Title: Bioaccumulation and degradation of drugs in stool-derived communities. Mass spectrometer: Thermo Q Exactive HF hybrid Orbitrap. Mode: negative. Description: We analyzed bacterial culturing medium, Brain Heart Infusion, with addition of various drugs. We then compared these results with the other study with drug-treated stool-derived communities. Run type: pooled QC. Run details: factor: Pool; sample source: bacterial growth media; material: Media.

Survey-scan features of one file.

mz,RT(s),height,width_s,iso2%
299.919,20,9.7e5,1,-
144.923,20,9.0e5,3,-
173.926,20,8.8e5,2,-
362.876,20,8.1e5,2,-
102.948,20,7.7e5,9,-
232.931,20,7.4e5,2,-
207.931,20,4.5e5,1,-
99.925,20,4.2e5,1,-
129.936,20,3.5e5,3,-
229.937,20,3.4e5,2,-
144.943,20,2.8e5,9,-
321.872,20,2.7e5,2,-
348.859,20,2.2e5,1,-
218.929,20,2.2e5,1,-
163.897,20,2.2e5,1,-
136.909,20,2.2e5,3,-
233.930,20,2.0e5,3,-
207.918,20,2.0e5,1,-
221.903,20,1.9e5,1,-
189.931,20,1.9e5,9,-
275.880,20,1.9e5,1,-
229.874,20,1.8e5,1,-
101.933,20,1.7e5,3,-
390.870,20,1.6e5,1,-
339.839,20,1.6e5,1,-
114.933,20,1.5e5,1,-
188.941,20,1.4e5,2,-
148.918,20,1.3e5,2,-
194.924,20,1.2e5,4,-
100.933,21,1.2e6,4,-
240.911,21,4.2e5,2,-
188.933,21,4.2e5,5,-
231.033,21,3.2e5,1,-
282.959,21,2.0e5,3,-
277.021,21,1.4e5,1,-
182.896,21,1.4e5,3,-
217.017,21,1.3e6,2,-
336.859,21,6.4e5,3,20
258.916,21,4.9e5,3,-
180.899,21,3.7e5,3,-
326.903,21,2.0e5,3,-
228.070,21,1.7e5,19,-
140.985,21,1.4e5,3,-
308.864,21,1.4e5,2,-
587.383,22,1.1e6,2,-
203.002,22,3.5e5,2,-
135.970,22,2.7e5,3,-
349.867,22,2.3e5,3,-
386.841,22,2.2e5,3,-
233.154,22,4.9e5,3,-
220.147,22,4.0e5,2,-
180.030,22,3.9e5,2,-
250.145,22,1.9e5,2,-
567.392,23,4.6e5,2,-
365.216,23,4.4e5,2,-
423.385,23,2.6e5,2,-
465.431,23,1.3e5,2,-
61.987,23,1.1e6,5,-
339.290,23,1.0e6,2,-
239.129,23,8.7e5,2,-
381.338,23,6.1e5,2,-
381.211,23,3.5e5,2,-
409.332,23,1.9e5,2,-
113.008,23,1.8e5,3,-
393.278,24,1.3e6,2,30
255.038,24,1.2e6,2,-
547.017,24,9.2e5,2,-
338.162,24,6.2e5,2,-
465.031,24,6.0e5,2,-
549.015,24,4.3e5,2,-
492.050,24,4.1e5,2,-
502.224,24,3.7e5,2,-
353.270,24,3.6e5,2,-
397.332,24,3.3e5,2,-
104.034,24,2.9e5,36,-
439.379,24,1.7e5,2,-
395.244,24,1.6e5,1,-
283.119,24,1.4e6,2,-
255.197,24,1.3e6,2,-
403.307,24,1.1e6,2,-
283.192,24,1.1e6,2,-
299.259,24,8.8e5,2,-
299.114,24,8.1e5,2,-
311.223,24,7.6e5,2,-
355.286,24,7.3e5,2,-
425.328,24,5.2e5,1,-
387.115,24,4.0e5,9,-
365.246,24,4.0e5,2,-
411.348,24,3.3e5,2,-
474.192,24,3.0e5,1,-
467.375,24,2.9e5,2,-
385.296,24,2.2e5,2,-
411.312,24,2.1e5,2,-
498.229,24,2.1e5,2,-
213.149,25,1.3e6,2,-
180.102,25,1.2e6,1,-
241.144,25,1.2e6,2,-
313.239,25,1.0e6,2,-
383.280,25,8.6e5,1,-
239.092,25,7.6e5,2,-
341.234,25,7.2e5,2,-
327.254,25,7.0e5,2,-
329.233,25,6.7e5,2,-
269.176,25,6.6e5,1,-
343.177,25,6.3e5,2,-
369.301,25,6.0e5,2,-
309.171,25,5.9e5,1,-
403.197,25,5.6e5,3,-
419.193,25,5.2e5,3,-
285.171,25,4.5e5,2,-
355.249,25,4.3e5,1,-
327.218,25,3.9e5,2,-
373.187,25,3.8e5,3,-
369.265,25,3.4e5,2,-
385.260,25,3.2e5,2,-
327.064,25,3.1e5,2,-
435.188,25,2.8e5,2,-
371.171,25,2.8e5,3,-
391.162,25,2.7e5,3,-
357.192,25,2.6e5,3,-
431.229,25,2.6e5,2,-
341.197,25,2.6e5,2,-
343.249,25,2.5e5,2,-
355.213,25,2.5e5,2,-
341.161,25,2.4e5,2,-
401.218,25,2.4e5,2,-
447.224,25,2.4e5,2,-
407.193,25,2.2e5,3,-
419.229,25,2.2e5,3,-
461.240,25,2.1e5,3,-
401.182,25,2.1e5,3,-
359.208,25,2.1e5,3,-
196.007,25,2.1e5,2,-
385.187,25,2.0e5,3,-
415.198,25,1.9e5,2,-
385.223,25,1.9e5,1,-
319.039,25,1.7e5,4,-
373.223,25,1.6e5,2,-
445.245,25,1.5e5,2,-
431.192,25,1.4e5,4,-
281.139,25,1.2e5,2,-
166.050,25,1.3e6,2,-
243.124,25,1.1e6,2,-
127.039,25,1.0e6,2,-
317.124,25,9.8e5,3,-
172.040,25,9.3e5,1,-
423.091,25,9.1e5,1,-
99.044,25,8.8e5,2,-
285.207,25,8.3e5,2,-
257.139,25,8.0e5,2,-
241.108,25,8.0e5,2,-
271.119,25,7.8e5,2,-
180.066,25,7.5e5,2,-
361.151,25,7.5e5,2,-
227.129,25,7.5e5,2,-
271.192,25,7.3e5,2,-
171.102,25,7.2e5,1,-
293.176,25,7.1e5,2,-
299.187,25,6.8e5,2,-
141.001,25,6.6e5,1,-
315.145,25,6.3e5,2,-
299.150,25,6.1e5,2,-
241.010,25,5.5e5,3,-
285.135,25,5.3e5,3,-
359.171,25,5.3e5,2,-
345.156,25,4.7e5,3,-
329.161,25,4.5e5,2,-
303.145,25,4.5e5,2,-
367.231,25,4.2e5,2,-
109.029,25,4.1e5,3,-
255.124,25,4.1e5,2,-
301.166,25,3.9e5,2,-
375.166,25,3.8e5,3,-
283.155,25,3.8e5,2,-
287.187,25,3.7e5,2,-
389.182,25,3.6e5,3,-
289.166,25,3.6e5,2,-
271.155,25,3.6e5,3,-
273.017,25,3.5e5,5,-
287.150,25,3.5e5,2,-
97.065,25,3.5e5,3,-
331.176,25,3.5e5,2,-
347.171,25,3.5e5,3,-
347.135,25,3.4e5,2,-
357.156,25,3.3e5,2,-
211.134,25,3.2e5,2,-
373.151,25,3.1e5,2,-
153.091,25,3.0e5,2,-
343.213,25,3.0e5,3,-
313.202,25,3.0e5,2,-
297.134,25,2.9e5,2,-
259.001,25,2.8e5,4,-
313.166,25,2.7e5,2,-
433.208,25,2.7e5,3,-
313.130,25,2.6e5,2,-
361.187,25,2.5e5,3,-
233.103,25,2.5e5,2,-
387.203,25,2.4e5,3,-
287.033,25,2.4e5,3,-
211.097,25,2.4e5,2,-
327.145,25,2.3e5,2,-
417.214,25,2.3e5,3,-
343.140,25,2.3e5,3,-
417.177,25,2.3e5,3,-
357.229,25,2.2e5,3,-
477.234,25,2.2e5,2,-
111.044,25,2.2e5,2,-
349.151,25,2.2e5,2,-
405.177,25,2.1e5,2,-
387.166,25,2.1e5,3,-
445.208,25,2.1e5,2,-
399.203,25,1.9e5,2,-
183.102,25,1.8e5,2,-
225.077,25,1.8e5,2,-
333.018,25,1.7e5,5,-
341.270,25,1.6e5,3,-
371.244,25,1.5e5,2,-
365.024,25,1.5e5,3,-
321.018,25,1.4e5,4,-
463.219,25,1.4e5,3,-
389.219,25,1.2e5,3,-
199.097,25,1.2e6,2,-
257.103,25,1.2e6,2,-
289.129,25,1.0e6,3,-
459.280,25,9.6e5,2,-
204.066,25,9.4e5,2,-
164.035,25,9.2e5,2,-
243.160,25,8.8e5,2,-
255.087,25,8.0e5,2,-
200.129,25,7.1e5,2,-
229.144,25,7.1e5,2,-
176.997,25,7.1e5,2,-
209.004,25,7.0e5,2,-
186.040,25,7.0e5,2,-
317.161,25,6.9e5,2,-
277.184,25,6.7e5,3,-
159.007,25,6.4e5,2,-
291.200,25,6.2e5,2,-
227.092,25,6.0e5,3,-
223.020,25,5.8e5,2,-
217.018,25,5.8e5,3,-
155.071,25,5.6e5,2,-
331.140,25,5.4e5,3,-
226.018,25,5.4e5,2,-
191.013,25,5.4e5,2,-
333.156,25,5.3e5,2,-
303.109,25,4.8e5,2,-
269.140,25,4.7e5,2,-
305.161,25,4.6e5,2,-
301.129,25,4.6e5,2,-
92.995,25,4.4e5,2,-
197.082,25,4.4e5,2,-
137.024,25,4.2e5,2,-
172.991,25,4.1e5,2,-
169.086,25,4.1e5,2,-
213.113,25,4.0e5,2,-
305.124,25,3.9e5,2,-
255.026,25,3.9e5,3,-
128.996,25,3.9e5,2,-
165.055,25,3.8e5,2,-
243.087,25,3.8e5,2,-
215.038,25,3.8e5,2,-
391.198,25,3.8e5,3,-
191.019,25,3.8e5,2,-
172.080,25,3.7e5,2,-
305.216,25,3.6e5,2,-
257.176,25,3.4e5,2,-
287.114,25,3.4e5,3,-
311.169,25,3.4e5,3,-
363.166,25,3.4e5,2,-
179.035,25,3.4e5,3,-
275.114,25,3.3e5,2,-
319.140,25,3.2e5,3,-
375.203,25,3.1e5,3,-
205.029,25,3.1e5,2,-
325.185,25,3.0e5,3,-
245.139,25,3.0e5,2,-
265.039,25,2.8e5,2,-
239.015,25,2.7e5,2,-
230.013,25,2.6e5,2,-
315.182,25,2.5e5,3,-
363.203,25,2.5e5,2,-
403.161,25,2.3e5,3,-
354.240,25,2.2e5,2,-
219.008,25,2.1e5,3,-
485.101,25,2.0e5,1,-
239.997,25,2.0e5,2,-
269.103,25,1.9e5,3,-
96.959,25,1.9e5,9,-
225.149,25,1.8e5,3,-
377.182,25,1.8e5,2,-
371.208,25,1.8e5,3,-
435.223,25,1.8e5,3,-
214.145,25,1.8e5,2,-
315.028,25,1.8e5,5,-
313.032,25,1.7e5,4,-
319.002,25,1.7e5,3,-
285.098,25,1.7e5,3,-
349.013,25,1.6e5,4,-
301.012,25,1.6e5,5,-
137.060,25,1.6e5,2,-
359.135,25,1.5e5,3,-
236.999,25,1.5e5,4,-
365.182,25,1.5e5,3,-
269.005,25,1.5e5,3,-
363.029,25,1.5e5,2,-
449.240,25,1.4e5,2,-
271.021,25,1.3e5,6,-
122.024,26,1.4e6,2,-
235.926,26,1.2e6,2,-
144.991,26,1.1e6,2,-
229.098,26,1.0e6,3,-
79.956,26,7.2e5,2,-
249.153,26,7.1e5,2,-
135.970,26,6.3e5,2,-
174.056,26,5.3e5,2,-
153.022,26,5.3e5,2,-
428.186,26,4.6e5,2,-
153.019,26,4.1e5,2,-
201.022,26,3.3e5,3,-
249.985,26,2.7e5,2,-
513.230,26,2.6e5,4,-
165.019,26,2.3e5,3,-
333.119,26,1.9e5,5,-
281.025,26,1.6e5,4,-
299.016,26,1.5e5,4,-
181.098,26,1.0e6,7,-
213.070,26,6.4e5,4,-
175.061,26,3.0e5,3,-
167.046,26,2.3e5,2,-
399.132,26,2.3e5,4,-
128.959,26,1.6e5,12,-
128.948,27,4.6e5,2,-
372.115,27,3.4e5,2,-
93.045,27,3.0e5,2,-
245.154,27,3.0e5,2,-
173.926,27,2.6e5,3,-
61.040,27,1.8e5,2,-
61.039,27,1.6e5,2,-
280.134,27,6.0e5,2,-
130.943,27,5.4e5,3,-
328.119,27,4.3e5,2,-
180.899,27,3.3e5,3,-
255.822,27,3.0e5,3,-
257.819,27,3.0e5,3,-
282.131,27,2.3e5,2,-
151.051,27,1.8e5,5,-
94.994,27,1.2e6,5,-
180.102,27,7.7e5,3,-
242.013,27,4.5e5,3,-
421.187,27,4.2e5,3,-
248.922,27,1.6e5,3,-
136.909,27,1.6e5,3,-
84.950,28,1.2e6,2,-
231.088,28,9.1e5,5,-
162.838,28,6.0e5,3,-
187.861,28,6.0e5,3,-
166.087,28,3.6e5,2,-
189.858,28,3.5e5,3,-
240.911,28,3.0e5,3,-
263.114,28,2.9e5,5,-
132.867,28,2.7e5,7,-
146.965,28,2.6e5,3,-
215.033,28,2.3e5,4,-
207.918,28,1.9e5,3,-
291.106,28,1.7e5,3,-
276.018,28,1.5e5,3,-
214.880,28,1.3e5,2,-
182.896,28,1.3e5,2,-
191.932,28,1.3e5,5,-
116.928,28,1.3e6,5,-
123.008,28,8.3e5,3,-
160.841,28,6.1e5,3,-
71.013,28,3.9e5,2,-
140.985,28,3.3e5,3,-
274.986,28,2.6e5,2,-
179.056,28,2.5e5,13,-
318.124,28,2.2e5,2,-
225.061,28,2.1e5,4,-
164.836,28,1.7e5,3,-
117.928,28,1.6e5,4,-
363.876,28,1.5e5,4,-
204.027,28,1.4e5,2,-
264.019,28,1.2e5,3,-
214.087,29,1.3e6,2,-
222.113,29,5.2e5,2,-
198.150,29,3.6e5,2,-
152.071,29,2.9e5,2,-
231.124,29,2.6e5,3,-
187.134,29,2.5e5,3,-
271.155,29,2.0e5,3,-
210.113,29,1.6e5,2,-
168.066,29,1.4e5,4,-
214.108,29,1.4e6,2,-
273.135,29,1.3e6,3,-
259.119,29,1.3e6,3,-
289.129,29,1.2e6,2,-
172.080,29,9.9e5,2,-
208.098,29,9.5e5,2,-
173.081,29,8.6e5,2,-
